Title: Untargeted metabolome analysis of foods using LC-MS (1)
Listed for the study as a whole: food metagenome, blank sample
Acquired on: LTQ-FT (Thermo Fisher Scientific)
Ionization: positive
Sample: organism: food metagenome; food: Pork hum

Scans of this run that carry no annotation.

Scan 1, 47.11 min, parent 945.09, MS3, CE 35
#Mass, RA
898.41, 100
894.20, 59
921.64, 55
926.25, 34
915.51, 33
933.29, 30
912.44, 23
901.62, 22
887.33, 20
929.22, 20
930.25, 18
914.70, 16
899.04, 16
891.20, 15

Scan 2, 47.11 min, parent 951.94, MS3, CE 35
#Mass, RA
901.01, 100
940.13, 97
905.12, 82
905.80, 36
914.94, 36
922.39, 29
920.27, 27
921.24, 25
933.25, 24
927.07, 17
928.80, 16
863.30, 16
901.95, 14
907.95, 13

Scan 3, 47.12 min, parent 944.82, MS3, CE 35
#Mass, RA
898.37, 100
893.87, 40
925.97, 23
933.58, 22
907.37, 17
921.72, 16
919.62, 15
929.17, 15
883.67, 12
916.47, 9
905.76, 8
896.09, 8
912.01, 7
870.07, 7

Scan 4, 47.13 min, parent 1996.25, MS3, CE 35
#Mass, RA
1979.21, 100
1956.14, 27
1991.20, 16
1987.36, 12
1935.31, 11
1839.92, 11
1925.91, 11
1862.90, 11
1959.26, 9
1928.11, 9
1954.99, 9
1986.10, 8
1976.43, 7
1981.26, 6

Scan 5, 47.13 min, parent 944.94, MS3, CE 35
#Mass, RA
898.01, 100
893.88, 69
891.44, 60
926.65, 55
921.53, 55
933.43, 44
919.08, 30
916.76, 29
915.57, 29
914.65, 26
920.28, 23
869.60, 20
913.13, 20
887.00, 18

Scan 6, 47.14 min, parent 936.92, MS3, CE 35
#Mass, RA
890.27, 100
925.43, 58
883.34, 45
912.56, 36
922.80, 32
878.97, 32
883.96, 28
903.84, 27
862.04, 27
887.09, 26
909.32, 26
904.70, 25
885.86, 23
918.05, 21

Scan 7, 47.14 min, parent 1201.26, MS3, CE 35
#Mass, RA
1139.16, 100
1186.06, 84
1129.83, 65
1162.70, 36
1181.43, 34
1187.17, 30
1125.29, 28
1180.27, 27
1118.99, 27
1067.97, 21
1139.89, 20
1189.83, 19
1055.15, 18
1132.89, 16

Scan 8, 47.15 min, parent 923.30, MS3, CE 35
#Mass, RA
898.44, 100
899.68, 87
870.42, 74
903.01, 53
878.86, 50
884.29, 50
891.40, 39
897.49, 38
835.09, 36
874.51, 35
869.80, 34
801.80, 32
890.50, 32
894.80, 23

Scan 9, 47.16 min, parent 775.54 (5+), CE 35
#Mass, RA
944.95, 100
936.90, 28
952.27, 23
941.05, 8
927.40, 6
1990.35, 6
937.72, 6
951.54, 6

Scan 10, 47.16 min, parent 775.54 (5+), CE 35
#Mass, RA
944.90, 100
936.94, 41
951.92, 33
927.08, 11
749.65, 7
1999.58, 6
941.28, 5
766.76, 4
1980.23, 4

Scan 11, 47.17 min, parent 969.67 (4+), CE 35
#Mass, RA
1201.34, 100
923.54, 54
1259.49, 37
1202.09, 34
944.95, 30
1139.61, 23
918.59, 22
1192.02, 20
1268.71, 19
922.72, 19
1192.86, 17
1249.06, 14
1195.63, 14
946.53, 13

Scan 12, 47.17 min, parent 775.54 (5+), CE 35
#Mass, RA
944.81, 100
936.88, 41
951.79, 20
927.00, 11
1952.92, 8
929.92, 8
1951.91, 6
932.55, 5
940.34, 5
1898.87, 5
749.68, 4
1966.55, 4

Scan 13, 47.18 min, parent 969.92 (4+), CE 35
#Mass, RA
1201.84, 100
1969.20, 65
923.03, 30
1192.58, 27
918.84, 23
1957.26, 23
923.65, 23
1259.33, 21
1981.13, 18
1253.62, 17
1139.40, 17
946.54, 15
940.93, 14
1943.96, 14

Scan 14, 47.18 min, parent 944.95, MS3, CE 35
#Mass, RA
898.49, 100
893.96, 54
933.21, 44
926.32, 23
914.42, 20
912.42, 19
891.73, 18
917.80, 16
934.30, 16
916.38, 12
931.69, 12
920.95, 11
905.75, 10
922.60, 10

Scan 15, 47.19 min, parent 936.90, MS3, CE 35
#Mass, RA
914.06, 100
890.68, 82
886.08, 66
904.92, 41
907.58, 40
906.60, 36
913.03, 33
904.28, 30
912.01, 27
892.18, 27
872.76, 25
867.14, 25
914.92, 25
879.70, 22

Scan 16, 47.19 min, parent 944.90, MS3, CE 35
#Mass, RA
898.41, 100
893.87, 70
921.87, 60
926.03, 38
908.10, 29
891.11, 23
929.45, 21
901.22, 21
933.48, 18
922.77, 16
917.08, 15
926.76, 15
925.03, 12
921.20, 12

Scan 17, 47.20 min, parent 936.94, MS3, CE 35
#Mass, RA
925.26, 100
865.78, 73
890.40, 61
900.39, 59
886.33, 49
885.65, 47
902.99, 38
918.19, 30
881.51, 29
883.06, 27
799.97, 25
889.49, 24
907.88, 22
920.67, 22

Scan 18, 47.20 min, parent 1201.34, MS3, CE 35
#Mass, RA
1186.68, 100
1139.15, 60
1140.06, 26
1130.01, 16
1131.60, 13
1174.88, 12
1162.84, 11
1146.18, 11
1182.22, 11
1114.26, 8
1084.05, 8
1187.58, 8
1169.91, 8
1177.63, 8

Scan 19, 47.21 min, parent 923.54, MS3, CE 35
#Mass, RA
898.42, 100
895.04, 84
905.52, 76
901.09, 58
884.22, 55
893.86, 55
857.27, 43
874.88, 43
859.00, 38
889.84, 36
886.22, 33
892.55, 24
827.25, 21
912.09, 18

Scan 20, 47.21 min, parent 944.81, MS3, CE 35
#Mass, RA
898.33, 100
891.47, 37
933.34, 30
921.58, 26
926.04, 25
929.07, 17
882.93, 16
889.40, 16
887.88, 15
919.54, 14
907.87, 14
886.88, 13
900.02, 13
854.20, 10

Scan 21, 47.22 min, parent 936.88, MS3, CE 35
#Mass, RA
925.34, 100
890.29, 93
912.05, 80
885.75, 74
894.10, 63
908.30, 61
892.98, 53
918.92, 47
861.33, 44
853.50, 41
913.36, 40
904.81, 39
900.24, 34
872.69, 33

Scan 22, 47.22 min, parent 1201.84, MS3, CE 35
#Mass, RA
1186.81, 100
1139.73, 87
1138.86, 45
1181.16, 35
1129.75, 29
1124.39, 26
1128.97, 26
1118.49, 23
1155.96, 21
1172.80, 17
1141.13, 16
1183.50, 15
1086.35, 12
1176.46, 12

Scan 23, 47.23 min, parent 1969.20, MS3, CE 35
#Mass, RA
1922.23, 100
1952.67, 91
1941.53, 53
1958.16, 26
1896.71, 25
1933.28, 22
1937.80, 22
1890.15, 19
1934.33, 18
1960.70, 18
1945.21, 17
1915.78, 17
1966.42, 11
1931.71, 11

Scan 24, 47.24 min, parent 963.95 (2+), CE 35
#Mass, RA
1379.33, 100
548.40, 63
1308.33, 21
1051.34, 20
904.25, 19
619.39, 14
1877.34, 14
1892.74, 12
690.36, 11
876.64, 10
1237.16, 9
1794.21, 6
1380.47, 6
1118.82, 6

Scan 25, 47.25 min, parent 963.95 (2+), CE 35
#Mass, RA
1904.86, 100
1916.32, 54
548.46, 49
1379.33, 47
1913.03, 32
1061.98, 31
1873.03, 31
1927.14, 28
1077.52, 21
1906.87, 20
1108.12, 20
1028.15, 20
1081.29, 17
1089.13, 17

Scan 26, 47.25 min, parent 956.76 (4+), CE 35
#Mass, RA
1061.78, 100
919.10, 62
837.74, 19
1012.63, 19
1968.99, 18
923.61, 17
640.51, 14
1939.94, 13
1998.96, 11
894.52, 10
1055.53, 9
1997.18, 9
877.32, 7
1984.90, 7

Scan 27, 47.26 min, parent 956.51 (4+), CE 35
#Mass, RA
1960.50, 100
1990.05, 70
1999.04, 41
1942.07, 37
909.45, 37
1956.28, 32
1061.56, 30
1202.14, 29
1892.00, 25
1925.77, 23
1956.97, 22
923.32, 21
1970.62, 21
1995.44, 20

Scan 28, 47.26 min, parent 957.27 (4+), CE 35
#Mass, RA
1062.12, 100
919.40, 68
923.83, 30
1012.94, 27
837.90, 21
1959.84, 13
640.46, 11
894.68, 11
1061.50, 8
1992.36, 8
1982.30, 8
899.07, 7
1989.40, 7
641.54, 5

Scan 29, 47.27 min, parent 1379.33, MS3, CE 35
#Mass, RA
1037.97, 100
681.68, 40

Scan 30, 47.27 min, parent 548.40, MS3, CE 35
#Mass, RA
531.37, 100
260.95, 36
530.59, 27
271.27, 13
488.37, 13
373.11, 12
228.14, 11
233.29, 8
262.50, 6
368.31, 4
416.42, 4
175.01, 4

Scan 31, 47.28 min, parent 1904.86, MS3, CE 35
#Mass, RA
1879.48, 100
1861.86, 34
1877.94, 24
1832.35, 21
1890.85, 18
1862.92, 15
1891.69, 12
1760.75, 11
1815.60, 11
1883.17, 10
1849.65, 8
1866.46, 6
1874.37, 5
1818.77, 4

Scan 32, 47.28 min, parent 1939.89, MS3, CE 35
#Mass, RA
1925.45, 100
1918.75, 57
1916.56, 38
1933.77, 36
1927.30, 33
1839.11, 32
1834.78, 25
1891.96, 24
1937.99, 20
1932.97, 17
1928.98, 15
1679.42, 8
1912.01, 8
1935.31, 7

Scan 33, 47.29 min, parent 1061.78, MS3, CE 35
#Mass, RA
1006.90, 100
1012.99, 54
991.69, 40
1009.40, 33
996.70, 33
1024.07, 27
1040.59, 24
848.10, 16
960.46, 15
957.09, 14
772.60, 9
1030.55, 7
1024.77, 6
1012.34, 5

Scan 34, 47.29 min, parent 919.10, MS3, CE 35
#Mass, RA
640.53, 100
877.02, 95
787.31, 56
894.41, 49
838.22, 43
769.56, 39
491.62, 26
470.39, 24
348.52, 23
886.03, 21
392.11, 20
607.39, 19
847.62, 19
727.19, 16

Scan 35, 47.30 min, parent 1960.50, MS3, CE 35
#Mass, RA
1939.82, 100
1952.88, 56
1950.01, 32
1874.46, 25
1918.35, 25
1887.66, 22
1929.63, 13
1927.94, 12
1915.14, 11
1937.15, 9
1853.60, 9
1936.27, 8
1916.34, 8
1948.80, 8

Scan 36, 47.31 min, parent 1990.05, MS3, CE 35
#Mass, RA
1971.02, 100
1970.27, 97
1960.94, 71
1905.35, 46
1920.23, 36
1958.38, 23
1950.30, 21
1962.93, 19
1983.14, 17
1973.11, 17
1961.78, 16
1964.57, 13
1984.12, 11
1967.18, 11

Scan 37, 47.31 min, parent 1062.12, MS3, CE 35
#Mass, RA
992.13, 100
1012.68, 78
1007.13, 50
1047.06, 33
955.32, 32
918.45, 32
1024.30, 27
1015.00, 26
957.62, 24
878.03, 24
960.08, 22
991.19, 20
1050.69, 20
742.45, 19

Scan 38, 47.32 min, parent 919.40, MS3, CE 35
#Mass, RA
908.05, 100
894.55, 95
392.31, 75
820.92, 73
640.46, 65
789.91, 28
882.25, 22
491.16, 20
703.40, 13
393.40, 12
323.13, 6
295.28, 5
638.67, 4
497.17, 4

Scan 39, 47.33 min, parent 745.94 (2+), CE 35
#Mass, RA
1131.67, 100
1052.71, 35
995.77, 30
830.56, 18
671.38, 16
799.73, 16
643.32, 16
583.48, 12
342.25, 12
478.27, 12
680.43, 11
1149.67, 11
674.33, 10
614.99, 9

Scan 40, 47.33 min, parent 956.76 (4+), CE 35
#Mass, RA
1988.89, 100
1971.08, 87
1977.89, 84
1061.83, 75
1996.86, 68
919.08, 67
1994.18, 58
1973.97, 56
1956.31, 43
1965.16, 40
923.72, 35
1849.03, 24
1012.86, 23
1919.27, 20

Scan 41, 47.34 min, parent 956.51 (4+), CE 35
#Mass, RA
1983.06, 100
1925.62, 25
1922.29, 24
1955.43, 23
1992.72, 19
1931.68, 15
1881.87, 10
1989.81, 9
1942.36, 7
1962.01, 6
1957.52, 6
1980.94, 5
1902.38, 4
1907.34, 4

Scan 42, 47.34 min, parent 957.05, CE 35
#Mass, RA
919.62, 100
918.99, 81
923.74, 45
837.65, 45
640.42, 34
899.09, 26
894.59, 15
902.44, 12
787.50, 9
877.58, 7
838.28, 6
921.28, 6
914.62, 5
491.47, 5

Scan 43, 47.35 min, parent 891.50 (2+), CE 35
#Mass, RA
1052.66, 100
825.95, 86
826.61, 72
1361.90, 54
1440.77, 53
681.66, 43
730.46, 42
995.68, 41
1441.83, 35
1165.84, 34
1139.64, 31
1053.65, 27
799.53, 25
874.22, 23

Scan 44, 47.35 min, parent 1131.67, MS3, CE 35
#Mass, RA
1103.76, 100

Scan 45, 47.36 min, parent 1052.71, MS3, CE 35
#Mass, RA
1034.58, 100
939.73, 99
1035.63, 30
921.74, 27
370.27, 22
666.40, 21
669.24, 18
1018.18, 17
782.88, 15
938.64, 12
905.27, 10
840.97, 10
861.55, 9
651.53, 7

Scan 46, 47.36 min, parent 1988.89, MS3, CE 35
#Mass, RA
1965.07, 100
1967.68, 69
1931.66, 63
1883.74, 50
1984.24, 43
1907.93, 39
1981.73, 37
1962.89, 34
1979.92, 33
1961.84, 26
1969.78, 23
1943.60, 22
1982.49, 21
1940.34, 20

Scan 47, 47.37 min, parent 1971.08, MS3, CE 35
#Mass, RA
1961.25, 100
1901.81, 37
1916.59, 37
1932.08, 26
1923.09, 25
1846.61, 23
1957.27, 21
1904.94, 17
1935.70, 16
1871.46, 15
1944.96, 14
1965.71, 13
1949.47, 13
1873.60, 12

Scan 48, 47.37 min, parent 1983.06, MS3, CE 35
#Mass, RA
1950.95, 100
1934.60, 95
1906.28, 69
1978.32, 67
1948.18, 61
1975.99, 59
1983.20, 42
1977.04, 37
1968.49, 27
1938.73, 24
1981.01, 18
1926.17, 17
1979.84, 13
1935.35, 13

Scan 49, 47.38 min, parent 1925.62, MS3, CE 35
#Mass, RA
1878.87, 100
1921.34, 83
1909.92, 78
1697.42, 65
1886.91, 63
1883.94, 47
1889.90, 47
1906.34, 46
1914.80, 41
1842.03, 29
1898.94, 23
1907.35, 23
1901.03, 19
1925.60, 16

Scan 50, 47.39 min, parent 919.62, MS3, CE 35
#Mass, RA
894.40, 100
751.28, 72
792.38, 51
870.41, 28
392.37, 21
638.63, 19
837.71, 17
463.43, 17
890.36, 15
896.93, 13
877.91, 12
770.39, 12
323.40, 12
767.97, 11

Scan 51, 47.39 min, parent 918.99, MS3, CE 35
#Mass, RA
908.06, 100
869.85, 96
837.68, 82
640.64, 65
896.85, 31
641.49, 26
787.57, 20
491.20, 10
392.02, 4

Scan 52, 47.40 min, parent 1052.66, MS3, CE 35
#Mass, RA
939.68, 100
1034.68, 60
893.61, 57
876.48, 47
1035.63, 46
1017.71, 36
342.27, 29
413.48, 26
694.74, 25
711.53, 15
921.84, 13
729.73, 11
782.64, 11
938.41, 11

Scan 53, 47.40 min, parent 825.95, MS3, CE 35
#Mass, RA
761.53, 100
734.97, 25
782.88, 23
777.51, 18
755.45, 18
697.16, 17
631.54, 16
675.74, 16
803.05, 13
806.54, 12
680.95, 11
817.51, 11
796.24, 11
292.65, 10

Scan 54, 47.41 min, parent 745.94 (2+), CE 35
#Mass, RA
1131.72, 100
995.79, 37
1052.59, 33
799.71, 32
830.64, 29
671.47, 18
583.43, 16
478.29, 14
615.07, 14
643.55, 12
674.34, 11
1165.84, 11
566.25, 10
342.21, 8

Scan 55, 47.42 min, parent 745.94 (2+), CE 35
#Mass, RA
1131.72, 100
995.70, 34
1132.81, 28
799.62, 24
1052.70, 24
566.37, 20
830.59, 20
671.26, 17
342.28, 15
674.29, 14
680.58, 14
800.62, 13
478.32, 12
1053.78, 10

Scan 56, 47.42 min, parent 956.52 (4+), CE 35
#Mass, RA
1062.25, 100
919.46, 55
837.86, 24
923.98, 22
1012.96, 17
1061.63, 13
894.68, 11
640.44, 11
1015.46, 8
899.26, 7
918.62, 7
1169.31, 6
920.32, 6
1972.11, 5

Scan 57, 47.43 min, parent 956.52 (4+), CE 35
#Mass, RA
1952.03, 100
1968.65, 31
1892.57, 22
1949.35, 20
1954.86, 18
1996.26, 18
1936.72, 10
1944.75, 8
1970.23, 8
1943.68, 7
1864.99, 7
1994.34, 7
1904.36, 6
1899.67, 6

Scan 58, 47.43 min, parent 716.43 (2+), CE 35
#Mass, RA
699.32, 100
1000.25, 17
654.93, 5
685.90, 4

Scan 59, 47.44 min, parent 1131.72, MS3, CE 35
#Mass, RA
1104.17, 100
576.31, 46
376.36, 27

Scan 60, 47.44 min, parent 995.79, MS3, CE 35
#Mass, RA
601.76, 100
892.77, 91
853.58, 41

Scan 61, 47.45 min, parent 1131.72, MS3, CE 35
#Mass, RA
1103.81, 100
848.58, 9

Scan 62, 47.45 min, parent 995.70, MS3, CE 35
#Mass, RA
882.95, 100
495.30, 29
769.55, 25
883.70, 22
973.73, 22
692.88, 21
324.31, 19
819.50, 19
637.71, 14
433.08, 8
977.91, 8
604.32, 6
609.31, 5

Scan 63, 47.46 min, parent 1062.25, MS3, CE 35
#Mass, RA
673.23, 100
461.28, 25
1035.96, 25
363.41, 7

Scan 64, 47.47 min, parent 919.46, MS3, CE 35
#Mass, RA
894.86, 100
323.02, 47
491.38, 43
788.72, 37
641.76, 27
488.73, 27
638.66, 20
392.18, 19
305.28, 18
883.29, 17
607.38, 13
271.96, 7

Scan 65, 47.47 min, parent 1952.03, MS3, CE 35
#Mass, RA
1866.37, 100
1782.30, 95
1941.74, 94
1943.74, 75
1911.13, 63
1921.30, 49
1932.31, 49
1908.78, 47
1912.08, 43
1935.04, 40
1847.09, 39
641.18, 36
1875.78, 34
1939.52, 25

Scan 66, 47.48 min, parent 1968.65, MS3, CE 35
#Mass, RA
1894.43, 100
1953.27, 95
1927.07, 40
1947.07, 36
1861.97, 28
1819.22, 19
1951.11, 18
1911.88, 17
1919.82, 16
1959.74, 16
1956.10, 15
1937.19, 13
1917.37, 11
1905.41, 10

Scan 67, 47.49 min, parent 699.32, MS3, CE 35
#Mass, RA
492.51, 100
655.42, 58
672.16, 50
438.22, 36
311.16, 35
533.74, 34
514.36, 25
382.20, 23
633.63, 23
621.33, 15
371.42, 10
243.22, 9
482.96, 8
536.47, 7

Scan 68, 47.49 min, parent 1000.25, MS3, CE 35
#Mass, RA
986.52, 100
885.49, 98
922.11, 77
934.53, 54
733.18, 51
933.41, 45
659.55, 42
936.70, 41
982.11, 39
818.63, 38
939.50, 33
819.58, 31
962.39, 29
677.55, 28

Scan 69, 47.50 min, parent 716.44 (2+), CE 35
#Mass, RA
699.32, 100
999.99, 27
1000.67, 24
506.66, 18
1133.47, 9
588.80, 7
663.92, 7
836.73, 6
507.46, 6
654.83, 6
1012.67, 5
655.49, 5
1132.52, 5
922.39, 5

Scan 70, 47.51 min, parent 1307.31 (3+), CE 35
#Mass, RA
1995.19, 100
1957.66, 41
1989.06, 20
1984.73, 16
1973.32, 14
1986.71, 12
1940.60, 6
1969.97, 6
1928.09, 6
1473.35, 6
1934.40, 4
1038.31, 4

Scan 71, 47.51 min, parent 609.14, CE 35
#Mass, RA
600.20, 100
555.52, 86
590.51, 85
575.44, 73
531.86, 65
412.99, 55
510.37, 49
427.17, 44
591.27, 40
496.71, 40
569.71, 34
586.76, 33
340.17, 33
509.48, 32

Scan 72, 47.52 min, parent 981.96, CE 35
#Mass, RA
924.25, 100
960.18, 52
944.47, 41
865.09, 40
948.31, 38
958.57, 30
928.44, 25
894.30, 24
966.68, 23
929.79, 22
934.86, 21
968.41, 19
648.07, 17
733.08, 16

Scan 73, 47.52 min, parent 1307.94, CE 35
#Mass, RA
1281.18, 100
1038.66, 92
1146.48, 76
1261.01, 43
1266.44, 41
1108.92, 38
1214.46, 37
1275.73, 35
951.31, 35
1104.91, 32
1286.90, 32
1252.20, 31
1106.02, 30
742.24, 30

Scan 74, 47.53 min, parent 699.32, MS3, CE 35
#Mass, RA
624.19, 100

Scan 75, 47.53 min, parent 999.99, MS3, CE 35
#Mass, RA
885.18, 100
642.34, 18
853.75, 10
850.24, 6

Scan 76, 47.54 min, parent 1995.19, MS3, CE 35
#Mass, RA
1975.27, 100
1858.30, 46
1967.05, 28
1969.54, 19
1984.43, 14
1949.66, 11
1959.91, 11
1920.88, 11
1945.40, 9
1939.50, 8
1957.26, 8
1975.91, 5
1952.06, 5
1940.65, 4

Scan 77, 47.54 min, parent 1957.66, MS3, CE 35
#Mass, RA
1949.05, 100
1925.93, 75
1933.09, 23
1943.26, 19
1894.18, 19
1939.34, 18
1887.34, 17
1957.38, 15
1931.81, 13
1889.96, 12
1762.12, 10
1946.99, 10
1896.60, 8
1892.40, 8

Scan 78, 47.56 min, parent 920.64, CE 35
#Mass, RA
897.19, 100
876.86, 97
889.55, 93
892.92, 68
823.77, 50
732.67, 50
691.86, 42
766.72, 38
358.56, 29
654.75, 29
835.38, 25
893.75, 23
788.23, 21
530.55, 20

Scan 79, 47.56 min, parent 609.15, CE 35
#Mass, RA
582.86, 100
591.61, 61
497.02, 38
595.87, 31
548.44, 27
521.94, 25
172.86, 25
445.33, 24
453.36, 23
400.19, 20
450.37, 14
494.01, 14
485.56, 13
547.47, 13

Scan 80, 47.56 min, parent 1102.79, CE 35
#Mass, RA
1065.44, 100
1078.57, 52
1021.56, 48
1047.38, 48
1018.64, 47
1084.29, 42
695.82, 32
1066.54, 28
1080.50, 27
1063.99, 24
995.39, 24
664.25, 24
898.80, 22
1013.34, 22

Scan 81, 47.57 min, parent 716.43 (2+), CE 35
#Mass, RA
699.28, 100
1000.02, 21
506.76, 11
654.92, 9
1133.64, 8
793.16, 7
827.65, 6
1000.80, 5
658.41, 5
672.30, 5
922.33, 4
588.92, 4
664.03, 4
801.49, 4

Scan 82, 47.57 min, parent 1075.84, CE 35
#Mass, RA
826.01, 100
1011.20, 74
975.89, 59
1058.73, 53
525.52, 42
860.66, 39
536.65, 32
1032.21, 27
1057.63, 26
559.44, 26
831.57, 16

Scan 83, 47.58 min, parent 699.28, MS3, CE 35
#Mass, RA
677.25, 100
655.29, 91
312.90, 55
375.08, 43
591.56, 41
371.30, 41
646.47, 38
459.13, 35
668.31, 33
330.93, 30
353.23, 19
595.48, 18
264.92, 17
283.02, 16

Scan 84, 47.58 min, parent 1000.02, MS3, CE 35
#Mass, RA
789.82, 100
982.61, 74
676.47, 71
935.61, 57
600.30, 42
772.68, 39
716.72, 28
936.80, 20
677.49, 13
529.22, 9

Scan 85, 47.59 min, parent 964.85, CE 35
#Mass, RA
942.52, 100
939.80, 72
730.08, 47
917.62, 46
920.59, 40
918.36, 40
903.70, 37
944.66, 35
950.95, 32
831.37, 32
866.53, 30
858.94, 30
548.50, 29
908.31, 29

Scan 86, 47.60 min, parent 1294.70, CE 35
#Mass, RA
1260.97, 100
1151.79, 32
1235.10, 25
1256.14, 24
1275.02, 22
1221.09, 19
1252.99, 17
1236.55, 17
1148.87, 14
909.31, 13
1209.29, 12
1271.03, 12
1223.65, 12
1257.83, 11

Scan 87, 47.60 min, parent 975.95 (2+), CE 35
#Mass, RA
1864.43, 100
1927.09, 75
1906.65, 73
1944.12, 60
1905.72, 44
1928.29, 30
1219.24, 28
1602.75, 27
1803.50, 26
959.81, 23
1938.58, 22
1947.15, 22
1951.03, 21
1931.45, 20

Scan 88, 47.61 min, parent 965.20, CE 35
#Mass, RA
939.91, 100
949.79, 92
947.18, 70
934.50, 49
736.28, 43
947.88, 43
897.44, 37
950.82, 34
911.92, 34
865.42, 32
548.45, 30
936.90, 30
948.80, 29
923.54, 27

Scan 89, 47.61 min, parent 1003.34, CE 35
#Mass, RA
981.34, 100
883.97, 63
391.00, 39
974.43, 37
757.48, 34
425.55, 31
742.55, 22
854.47, 21
679.24, 20
871.64, 18
608.18, 14
840.76, 14
759.18, 11
633.37, 11

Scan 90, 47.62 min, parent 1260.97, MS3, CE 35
#Mass, RA
1230.56, 100
1014.29, 27
787.33, 25
875.74, 20
525.49, 17
1219.05, 17
781.44, 13
1019.52, 11

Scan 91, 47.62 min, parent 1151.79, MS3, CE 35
#Mass, RA
415.08, 100
1006.88, 56
